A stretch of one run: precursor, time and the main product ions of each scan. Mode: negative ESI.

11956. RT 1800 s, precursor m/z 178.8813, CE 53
51.013 ... 77; 57.976 ... 100; 87.024 ... 98; 174.126 ... 90

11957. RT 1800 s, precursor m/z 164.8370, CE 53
50.448 ... 78; 62.756 ... 100; 91.976 ... 94; 116.694 ... 77

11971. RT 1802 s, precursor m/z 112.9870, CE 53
52.041 ... 14; 52.062 ... 13; 63.019 ... 14; 68.996 ... 100

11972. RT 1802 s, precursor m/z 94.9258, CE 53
56.524 ... 95; 78.841 ... 100; 83.988 ... 96

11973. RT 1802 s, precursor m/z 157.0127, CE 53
68.998 ... 92; 88.476 ... 72; 89.025 ... 100; 119.270 ... 76

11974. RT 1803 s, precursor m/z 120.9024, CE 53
67.361 ... 95; 81.516 ... 100; 102.241 ... 96

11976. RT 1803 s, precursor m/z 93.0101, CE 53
51.365 ... 52; 53.198 ... 47; 55.147 ... 50; 58.128 ... 46; 64.775 ... 48; 64.837 ... 47; 68.507 ... 55; 86.671 ... 53; 93.010 ... 100

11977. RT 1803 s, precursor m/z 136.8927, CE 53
57.085 ... 57; 90.087 ... 63; 93.036 ... 100; 100.971 ... 60; 117.863 ... 68

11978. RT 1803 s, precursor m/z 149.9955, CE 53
73.855 ... 85; 75.228 ... 81; 78.846 ... 94; 102.907 ... 100; 117.289 ... 96

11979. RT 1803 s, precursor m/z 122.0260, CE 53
57.791 ... 15; 59.846 ... 16; 61.988 ... 100; 91.795 ... 17; 100.446 ... 18; 110.293 ... 18

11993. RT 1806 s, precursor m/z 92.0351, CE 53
62.316 ... 23; 63.220 ... 29; 64.822 ... 29; 92.035 ... 100

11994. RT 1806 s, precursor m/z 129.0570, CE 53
50.604 ... 68; 53.956 ... 85; 59.560 ... 69; 61.761 ... 71; 74.359 ... 100; 121.444 ... 86

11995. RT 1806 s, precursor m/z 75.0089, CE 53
51.400 ... 30; 54.542 ... 30; 59.069 ... 34; 63.107 ... 34; 71.439 ... 38; 75.009 ... 100

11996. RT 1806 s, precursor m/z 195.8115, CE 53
50.374 ... 26; 53.593 ... 35; 61.795 ... 30; 62.661 ... 32; 63.068 ... 29; 72.633 ... 30; 80.232 ... 38; 153.361 ... 34; 160.843 ... 100; 187.926 ... 36

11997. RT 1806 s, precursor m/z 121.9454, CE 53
61.988 ... 100; 62.341 ... 18; 77.832 ... 18; 80.591 ... 22; 96.529 ... 20; 117.065 ... 20

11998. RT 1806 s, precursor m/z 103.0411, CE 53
51.229 ... 81; 55.303 ... 90; 55.964 ... 78; 73.457 ... 84; 73.887 ... 90; 78.154 ... 86; 79.167 ... 100; 87.199 ... 90; 88.359 ... 91; 95.452 ... 92

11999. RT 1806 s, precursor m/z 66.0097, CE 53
50.786 ... 8; 52.684 ... 8; 61.663 ... 9; 66.010 ... 100

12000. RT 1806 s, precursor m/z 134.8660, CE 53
64.884 ... 44; 99.927 ... 99; 134.867 ... 100

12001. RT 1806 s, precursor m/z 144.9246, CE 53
50.835 ... 76; 64.845 ... 78; 65.336 ... 70; 65.441 ... 92; 66.767 ... 86; 76.941 ... 100; 77.301 ... 71; 78.322 ... 85; 79.310 ... 73; 86.013 ... 80; 95.397 ... 85; 95.449 ... 92

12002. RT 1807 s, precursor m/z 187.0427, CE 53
55.283 ... 42; 79.499 ... 49; 83.135 ... 46; 115.022 ... 71; 122.891 ... 51; 187.043 ... 100

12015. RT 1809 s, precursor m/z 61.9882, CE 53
61.988 ... 100

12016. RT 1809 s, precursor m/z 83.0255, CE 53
60.672 ... 32; 69.967 ... 31; 79.141 ... 36; 83.026 ... 100

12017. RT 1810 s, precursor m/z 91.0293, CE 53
51.743 ... 68; 54.260 ... 84; 55.627 ... 78; 60.908 ... 100

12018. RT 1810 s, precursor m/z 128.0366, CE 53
82.777 ... 87; 91.775 ... 85; 119.408 ... 100

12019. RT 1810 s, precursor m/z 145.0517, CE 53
66.025 ... 70; 66.182 ... 67; 79.261 ... 66; 91.974 ... 100; 97.718 ... 65; 135.524 ... 87

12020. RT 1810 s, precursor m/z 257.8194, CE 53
55.429 ... 65; 232.978 ... 100

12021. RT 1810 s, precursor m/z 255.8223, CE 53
51.233 ... 60; 54.072 ... 68; 66.445 ... 87; 114.749 ... 77; 116.360 ... 100; 151.321 ... 77; 151.431 ... 79; 227.861 ... 89

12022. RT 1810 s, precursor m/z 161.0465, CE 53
51.288 ... 87; 102.309 ... 100

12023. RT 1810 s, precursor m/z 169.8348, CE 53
52.870 ... 88; 55.160 ... 77; 66.124 ... 78; 68.662 ... 76; 73.184 ... 80; 74.869 ... 81; 118.019 ... 80; 123.018 ... 89; 152.877 ... 100

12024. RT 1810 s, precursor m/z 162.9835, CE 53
51.981 ... 71; 52.038 ... 66; 132.169 ... 100

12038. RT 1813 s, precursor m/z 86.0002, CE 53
50.968 ... 37; 55.949 ... 39; 56.492 ... 35; 65.688 ... 40; 68.615 ... 38; 70.194 ... 41; 70.211 ... 35; 86.000 ... 100

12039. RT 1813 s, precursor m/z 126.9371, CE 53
50.484 ... 55; 53.142 ... 59; 56.248 ... 59; 65.297 ... 71; 68.465 ... 62; 70.486 ... 79; 82.947 ... 100; 89.779 ... 86; 91.975 ... 93; 99.343 ... 67; 106.756 ... 68; 118.473 ... 72

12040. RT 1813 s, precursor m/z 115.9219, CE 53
59.791 ... 88; 62.377 ... 86; 62.632 ... 88; 104.955 ... 100

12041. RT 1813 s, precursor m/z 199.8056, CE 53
102.173 ... 98; 125.769 ... 100

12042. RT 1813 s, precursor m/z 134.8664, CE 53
50.614 ... 34; 74.683 ... 41; 116.785 ... 45; 130.990 ... 50; 134.867 ... 100

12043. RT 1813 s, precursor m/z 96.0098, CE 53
50.003 ... 100; 65.196 ... 79; 68.014 ... 98

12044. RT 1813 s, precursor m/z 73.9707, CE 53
61.262 ... 100

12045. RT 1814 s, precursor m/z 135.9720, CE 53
56.475 ... 83; 65.031 ... 91; 80.282 ... 90; 94.764 ... 100

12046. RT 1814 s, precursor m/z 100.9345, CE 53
54.219 ... 74; 54.291 ... 81; 59.220 ... 80; 66.867 ... 100; 74.310 ... 82; 79.960 ... 100; 93.923 ... 94

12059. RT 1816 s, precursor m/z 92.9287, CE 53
57.866 ... 72; 74.388 ... 91; 77.185 ... 86; 88.383 ... 100; 89.449 ... 82

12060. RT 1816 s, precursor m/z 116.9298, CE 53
55.348 ... 11; 62.964 ... 14; 99.927 ... 100; 116.930 ... 60

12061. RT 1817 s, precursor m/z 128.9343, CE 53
52.674 ... 76; 53.285 ... 79; 55.491 ... 69; 56.183 ... 82; 57.358 ... 70; 79.587 ... 84; 81.971 ... 95; 84.944 ... 100; 91.973 ... 87; 103.168 ... 91

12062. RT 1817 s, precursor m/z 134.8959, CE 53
53.198 ... 57; 72.906 ... 71; 77.151 ... 64; 86.448 ... 64; 110.372 ... 80; 134.896 ... 100

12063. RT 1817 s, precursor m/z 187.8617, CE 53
58.184 ... 80; 61.988 ... 85; 84.118 ... 82; 105.595 ... 100

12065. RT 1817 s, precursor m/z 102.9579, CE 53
65.975 ... 82; 78.618 ... 100

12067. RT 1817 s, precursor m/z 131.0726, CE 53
54.324 ... 75; 66.107 ... 100

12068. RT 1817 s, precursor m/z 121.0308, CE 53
53.761 ... 84; 54.034 ... 100; 92.013 ... 94; 121.030 ... 90

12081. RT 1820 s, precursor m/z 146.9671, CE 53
51.970 ... 3; 58.081 ... 3; 59.056 ... 3; 61.988 ... 100; 74.947 ... 3; 83.020 ... 3

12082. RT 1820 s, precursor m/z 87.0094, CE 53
51.629 ... 93; 52.836 ... 91; 55.827 ... 97; 68.449 ... 99; 73.389 ... 100

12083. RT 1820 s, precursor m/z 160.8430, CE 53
50.095 ... 31; 51.387 ... 39; 71.440 ... 38; 82.484 ... 38; 84.405 ... 47; 87.121 ... 37; 90.026 ... 40; 126.248 ... 38; 129.449 ... 43; 160.843 ... 100

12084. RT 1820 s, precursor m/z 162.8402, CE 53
59.889 ... 40; 61.893 ... 36; 91.975 ... 53; 162.840 ... 100

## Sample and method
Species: Rattus norvegicus
Instrument: Thermo Q Exactive Orbitrap
Study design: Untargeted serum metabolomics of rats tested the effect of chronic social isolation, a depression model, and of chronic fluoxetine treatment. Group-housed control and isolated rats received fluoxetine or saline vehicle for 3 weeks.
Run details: time: 3 weeks treatment; health: chronic social isolation (depression model); dose: 15 mg/kg/day; material: serum; treatment: fluoxetine
Dataset: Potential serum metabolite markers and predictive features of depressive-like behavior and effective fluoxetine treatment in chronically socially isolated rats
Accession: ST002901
